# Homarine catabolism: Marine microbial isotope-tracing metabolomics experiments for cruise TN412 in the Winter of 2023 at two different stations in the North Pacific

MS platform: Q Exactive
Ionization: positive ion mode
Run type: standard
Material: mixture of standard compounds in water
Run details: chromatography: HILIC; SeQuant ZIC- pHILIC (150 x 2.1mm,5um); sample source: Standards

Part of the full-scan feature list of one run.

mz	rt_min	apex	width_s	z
165.058	10.65	7.5e4	10	-
95.050	10.65	6.0e4	11	-
73.532	10.65	3.8e4	25	-
306.118	10.67	1.2e5	13	-
225.072	10.67	7.4e4	9	-
90.526	10.67	3.5e4	9	-
112.051	10.67	3.5e4	11	-
195.123	10.67	2.9e4	9	-
222.113	10.67	2.9e4	13	-
247.054	10.68	6.0e4	6	-
412.056	10.68	5.2e4	11	-
131.034	10.68	4.6e4	8	-
95.019	10.68	4.1e4	10	-
313.143	10.68	4.0e4	29	-
112.421	10.68	2.8e4	5	-
67.042	10.68	2.5e4	14	-
185.092	10.70	5.7e4	11	-
163.073	10.71	2.1e5	8	-
250.051	10.71	2.0e5	23	-
184.058	10.71	8.5e4	10	-
187.144	10.71	4.7e4	27	-
206.040	10.71	4.5e4	9	-
162.613	10.71	3.5e4	5	-
353.936	10.71	3.3e4	28	-
235.081	10.73	1.3e5	18	-
117.074	10.73	1.0e5	11	-
228.232	10.73	3.5e4	43	-
266.099	10.73	3.4e4	11	-
167.047	10.73	3.2e4	5	-
112.175	10.73	3.0e4	24	-
400.244	10.74	5.0e4	27	-
126.092	10.74	3.6e4	51	-
139.098	10.74	3.3e4	16	-
102.067	10.76	1.1e5	4	-
123.067	10.76	6.9e4	15	-
152.082	10.76	5.6e4	33	-
141.066	10.76	5.3e4	11	-
127.087	10.76	5.1e4	40	-
149.082	10.76	4.9e4	25	-
167.093	10.76	4.9e4	16	-
271.016	10.76	4.5e4	12	-
88.051	10.76	4.1e4	15	-
199.006	10.76	3.8e4	6	-
349.073	10.76	3.7e4	10	-
165.064	10.76	3.6e4	14	-
146.092	10.76	3.5e4	11	-
125.020	10.76	3.2e4	13	-
122.097	10.76	2.9e4	29	-
290.049	10.77	2.0e5	12	-
105.055	10.77	2.0e5	13	-
308.134	10.77	1.3e5	7	-
236.113	10.77	9.2e4	14	-
112.062	10.77	8.4e4	16	-
85.029	10.77	7.2e4	17	-
114.055	10.77	5.8e4	15	-
431.103	10.77	5.8e4	7	-
210.058	10.77	5.5e4	41	-
99.067	10.77	5.4e4	10	-
324.077	10.77	5.1e4	32	-
90.526	10.77	5.1e4	6	-
261.121	10.77	5.0e4	36	-
223.095	10.77	4.0e4	8	-
187.060	10.77	3.6e4	5	-
475.067	10.77	3.6e4	7	-
120.056	10.77	3.4e4	5	-
241.004	10.77	3.1e4	20	-
112.076	10.77	3.0e4	5	-
77.039	10.77	2.7e4	43	-
249.035	10.79	1.4e5	12	-
72.081	10.79	1.3e5	38	-
266.124	10.79	8.6e4	13	-
229.068	10.79	8.0e4	10	-
384.150	10.79	7.0e4	7	-
73.029	10.79	6.8e4	10	-
220.133	10.79	6.5e4	6	-
453.084	10.79	6.4e4	6	-
213.094	10.79	6.3e4	79	-
138.066	10.79	6.2e4	36	-
348.039	10.79	5.9e4	11	-
305.030	10.79	5.3e4	5	-
97.040	10.79	5.0e4	30	-
477.033	10.79	4.5e4	5	-
115.087	10.79	3.7e4	14	-
170.092	10.79	3.7e4	13	-
163.098	10.79	3.6e4	5	-
114.559	10.79	3.4e4	9	-
192.087	10.79	3.4e4	14	-
82.066	10.79	3.3e4	22	-
141.102	10.79	3.1e4	8	-
126.103	10.79	3.0e4	10	-
289.014	10.81	1.0e5	14	-
128.071	10.81	9.9e4	13	-
284.044	10.81	8.9e4	10	-
90.055	10.81	4.6e4	15	-
193.134	10.81	3.6e4	40	-
292.046	10.81	3.0e4	10	-
117.102	10.81	2.7e4	38	-
236.073	10.82	8.8e4	16	-
96.056	10.82	5.4e4	6	-
201.039	10.82	2.7e4	29	-
